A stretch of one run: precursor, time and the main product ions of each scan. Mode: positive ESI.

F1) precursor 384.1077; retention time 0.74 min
136.0379 10
148.0391 2
162.0560 21
188.0383 10
192.0332 11
206.0499 10
234.0467 14
252.0583 100
253.0618 10
384.1069 4

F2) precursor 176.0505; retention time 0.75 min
77.0082 2
89.0088 5
103.0268 5
105.0169 1
107.0213 1
117.0076 4
118.0396 1
120.0555 6
130.0408 22
131.0254 1
131.0479 4
132.0230 1
133.0280 11
134.0326 1
135.0203 6
146.0366 1
147.0452 6
148.0529 29
149.0560 2
158.0386 2
159.0436 1
160.0188 2
161.0262 2
176.0503 100

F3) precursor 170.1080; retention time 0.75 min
70.0332 19
77.0083 2
79.0234 5
95.0314 15
96.0524 5
115.0278 5
138.0788 100
139.0822 4
170.1076 17

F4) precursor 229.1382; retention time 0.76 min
69.0382 5
70.0333 72
72.0498 6
84.9987 35
86.0671 71
95.0317 4
96.0518 4
110.0449 3
114.0645 6
116.0443 100
117.0464 3
121.0501 4
136.0506 5
137.0440 4
138.0803 5
144.0791 4
154.0646 9
168.0811 4
173.0588 4
181.0248 3
185.0837 3
196.0893 77
197.0922 14
209.1108 4
210.1074 4
212.0990 5
213.1073 4
227.1588 3

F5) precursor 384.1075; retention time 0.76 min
136.0379 11
148.0388 2
162.0558 22
163.0591 2
188.0380 11
192.0327 14
206.0495 8
234.0459 15
235.0486 2
252.0578 100
253.0607 10
384.1062 3

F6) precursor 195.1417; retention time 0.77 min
70.0333 100
79.0237 3
80.0184 4
84.0506 4
94.0374 12
95.0226 5
105.0405 7
107.0294 4
108.0537 6
109.0501 4
112.0609 20
119.0346 7
120.0546 7
121.0395 3
122.0344 15
130.0420 4
135.0674 12
136.0388 5
136.0632 7
137.0471 17
137.0828 14
147.0332 6
151.1010 4
154.0401 14
163.0655 5
164.0601 20
176.0962 6
179.0619 4

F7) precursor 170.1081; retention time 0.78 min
70.0333 25
77.0076 2
79.0234 6
81.0391 2
95.0317 21
96.0524 7
111.0527 3
115.0277 4
138.0788 100
139.0826 5
170.1078 15

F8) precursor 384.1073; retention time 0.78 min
136.0381 11
162.0559 21
188.0373 12
192.0330 13
206.0497 8
234.0462 16
235.0483 2
252.0579 100
253.0610 11
384.1062 3

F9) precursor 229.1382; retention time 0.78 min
69.0386 8
70.0330 51
72.0495 6
84.0509 3
84.9987 28
86.0668 67
87.0704 5
95.0309 4
96.0519 3
109.0492 5
114.0662 4
116.0445 100
117.0471 5
127.0250 3
134.0355 4
136.0532 6
140.0465 3
144.0822 4
145.0517 3
150.0702 3
154.0641 4
168.0806 5
196.0889 69
197.0907 7
201.0953 6
209.1087 3
212.0999 3
227.1585 4

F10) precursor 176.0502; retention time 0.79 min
70.0339 2
77.0071 1
89.0095 6
93.0404 1
103.0261 5
105.0199 1
107.0215 1
117.0079 4
117.0314 1
118.0098 1
118.0375 1
119.0466 1
120.0546 5
128.0245 1
130.0407 21
131.0473 3
133.0278 9
134.0358 2
135.0205 5
146.0374 1
147.0450 4
148.0530 27
149.0549 1
158.0383 3
159.0450 1
160.0168 3
161.0254 1
176.0504 100

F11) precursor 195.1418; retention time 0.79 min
70.0335 100
84.0496 5
94.0129 3
94.0363 6
95.0237 5
98.0311 5
108.0519 6
110.0353 3
112.0607 23
119.0348 14
120.0542 8
122.0334 9
124.0473 4
135.0341 6
135.0679 5
136.0567 7
136.0894 5
137.0453 17
137.0846 8
147.0323 6
147.0806 4
154.0396 16
154.0630 4
163.0652 5
164.0586 9
176.0977 4
179.0586 5
181.0772 3

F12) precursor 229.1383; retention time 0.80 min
69.0376 6
70.0334 51
71.0370 3
72.0492 7
84.0135 3
84.0507 3
84.9986 24
86.0670 85
87.0708 4
94.0364 3
95.0325 3
96.0531 4
110.0407 3
114.0647 3
116.0446 100
117.0480 4
124.0488 2
136.0535 3
138.0757 3
142.0603 3
150.0660 4
154.0637 6
196.0896 53
197.0935 7
209.1124 3
210.1096 3
212.1025 3
227.1599 4

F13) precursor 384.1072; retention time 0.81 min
136.0381 8
162.0562 24
163.0588 2
188.0384 10
192.0332 13
206.0497 11
234.0466 15
252.0583 100
253.0602 9
301.1060 3
384.1063 3

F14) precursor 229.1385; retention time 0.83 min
69.0379 8
70.0335 54
71.0373 3
72.0495 9
84.9990 12
86.0670 63
95.0327 4
96.0528 4
108.0540 3
114.0653 5
116.0446 100
117.0469 3
135.0676 2
136.0527 7
137.0519 2
138.0715 2
154.0637 7
162.0857 2
173.0675 2
184.0667 2
196.0892 43
197.0921 5
201.0967 3

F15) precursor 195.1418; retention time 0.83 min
68.0172 3
70.0334 100
71.0375 6
77.0091 3
80.0178 3
84.0513 2
94.0361 11
95.0238 4
105.0164 3
109.0504 4
112.0604 25
118.0382 4
119.0342 14
120.0529 4
122.0101 2
122.0344 11
123.0682 3
124.0487 3
135.0284 3
135.0443 3
135.0671 5
136.0640 8
137.0461 15
137.0837 8
147.0323 5
154.0399 9
164.0601 10
179.0620 3

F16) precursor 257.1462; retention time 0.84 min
70.0332 100
84.0509 8
86.0671 7
104.0799 11
112.0595 28
120.0553 11
123.0287 7
124.0140 26
124.0510 7
124.9741 11
126.0643 7
128.0464 14
134.0342 8
134.0714 8
140.0482 8
152.0480 8
164.0958 9
166.0649 10
171.0413 12
176.0494 7
180.0479 7
192.0848 8
194.0702 7
196.1129 7
198.0944 10
238.0906 13
255.1073 9
255.1501 7

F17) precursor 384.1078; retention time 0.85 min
70.0334 2
110.0419 2
116.0443 3
120.0553 6
130.0262 2
132.0547 3
136.0374 11
146.0359 7
162.0553 21
168.0788 4
171.0598 3
188.0498 19
192.0326 18
196.0880 2
198.0724 4
205.0823 3
206.0491 9
227.1322 3
234.0471 20
235.0473 3
246.0955 2
252.0581 100
253.0608 14
264.1098 2
301.1058 9
382.1984 2

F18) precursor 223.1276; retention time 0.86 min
94.0367 16
108.0416 3
109.0486 3
122.0349 15
123.0664 3
124.0505 6
135.0685 4
140.0472 3
146.0734 2
148.0899 2
161.0866 2
163.0656 4
163.1019 100
164.1043 9
185.0626 3
186.0700 4
191.0989 56
192.1025 5
221.1119 4
223.1271 9

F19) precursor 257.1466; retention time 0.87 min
70.0332 100
82.0358 6
84.0524 6
86.0678 10
104.0790 10
106.0378 6
110.0352 7
112.0601 28
123.0300 6
124.0141 22
124.9744 12
134.0720 9
136.0527 7
140.0469 6
146.0577 7
152.0477 7
154.0643 7
164.0947 6
171.0403 15
176.0538 7
184.0494 6
192.0828 10
195.0947 6
198.0897 15
212.0743 8
238.0937 6
242.0780 6
255.1115 9

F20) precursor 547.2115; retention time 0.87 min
144.0580 4
146.0370 14
159.0704 4
188.0513 100
189.0551 16
205.0787 22
206.0827 3

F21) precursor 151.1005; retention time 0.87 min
70.0330 1
93.0294 1
94.0372 1
95.0320 3
97.0469 1
103.0288 1
107.0340 2
108.0507 2
109.0491 29
110.0571 15
111.0592 1
121.0501 3
122.0658 1
123.0657 4
131.0367 1
133.0533 1
134.0737 1
135.0691 2
136.0753 6
149.0847 1
151.1004 100

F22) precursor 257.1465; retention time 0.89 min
70.0333 100
71.0376 10
84.0517 12
86.0655 13
110.0410 11
112.0604 37
120.0555 16
123.0295 9
124.0138 32
124.9751 19
128.0472 10
134.0724 15
144.0564 10
147.0703 12
150.0321 8
150.0819 11
152.0476 12
155.0592 16
156.0461 8
164.0990 14
166.0653 10
171.0415 14
176.0506 10
192.0845 18
198.0902 27
212.0732 11
223.1378 17
255.1063 9

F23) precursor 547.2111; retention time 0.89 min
144.0573 2
146.0372 14
159.0696 3
188.0513 100
189.0545 14
205.0792 23
206.0835 3

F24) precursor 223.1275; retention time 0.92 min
94.0366 16
108.0415 4
122.0349 14
123.0661 3
124.0509 5
135.0679 4
140.0477 3
148.0887 3
163.0651 4
163.1017 100
164.1045 8
185.0629 5
186.0701 5
191.0989 55
192.1023 4
223.1274 8

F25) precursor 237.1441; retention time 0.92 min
108.0539 29
114.0650 4
120.0548 5
124.0504 2
132.0552 4
134.0726 17
135.0736 3
136.0519 79
137.0555 6
137.0833 5
149.0840 2
150.0680 2
160.0904 5
162.0699 4
175.1038 3
177.1185 100
178.1219 8
182.0981 3
188.0879 2
194.0984 13
205.1156 38
206.1185 4
220.1167 11
235.1293 2
237.1437 16

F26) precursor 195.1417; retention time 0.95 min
70.0332 100
71.0365 3
84.0500 3
95.0321 5
106.0390 2
112.0601 26
119.0359 5
120.0525 4
122.0352 3
134.0715 3
136.0635 3
137.0471 5
154.0381 4
164.0601 6
179.0611 2

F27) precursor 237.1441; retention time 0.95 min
108.0539 29
114.0654 4
120.0547 6
132.0563 6
134.0721 13
135.0776 3
136.0520 75
137.0558 5
137.0842 3
149.0843 2
160.0903 4
162.0694 4
175.1032 2
177.1188 100
178.1216 9
182.0981 2
192.0831 2
194.0989 12
205.1155 37
206.1189 5
220.1163 11
235.1272 3
237.1439 12

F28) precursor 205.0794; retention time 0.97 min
91.0253 8
115.0281 18
116.0316 2
117.0328 12
118.0395 100
119.0426 6
130.0406 17
131.0466 2
132.0566 28
142.0417 23
143.0497 42
144.0574 42
145.0603 3
146.0372 100
147.0406 6
155.0388 4
159.0699 15
160.0551 2
170.0398 19
188.0511 14

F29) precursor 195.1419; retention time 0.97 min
70.0335 100
71.0366 5
84.0508 5
94.0368 3
95.0308 2
112.0604 24
119.0354 5
122.0348 4
136.0598 2
137.0473 4
154.0377 5
164.0599 4

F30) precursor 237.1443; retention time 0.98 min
91.0242 2
108.0541 25
109.0570 2
114.0651 5
120.0560 6
132.0576 5
134.0730 13
135.0731 3
136.0517 73
137.0549 5
137.0841 5
149.0853 3
160.0903 5
162.0703 6
177.1187 100
178.1222 9
182.0977 3
188.0862 3
194.0991 13
205.1158 41
206.1187 4
220.1170 11
235.1266 3
237.1441 15

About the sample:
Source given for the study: Several mushrooms species
Mass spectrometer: impact HD
This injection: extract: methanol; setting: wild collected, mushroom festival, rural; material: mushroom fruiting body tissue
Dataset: Mount Pisgah Mushrooms 2019 Samples
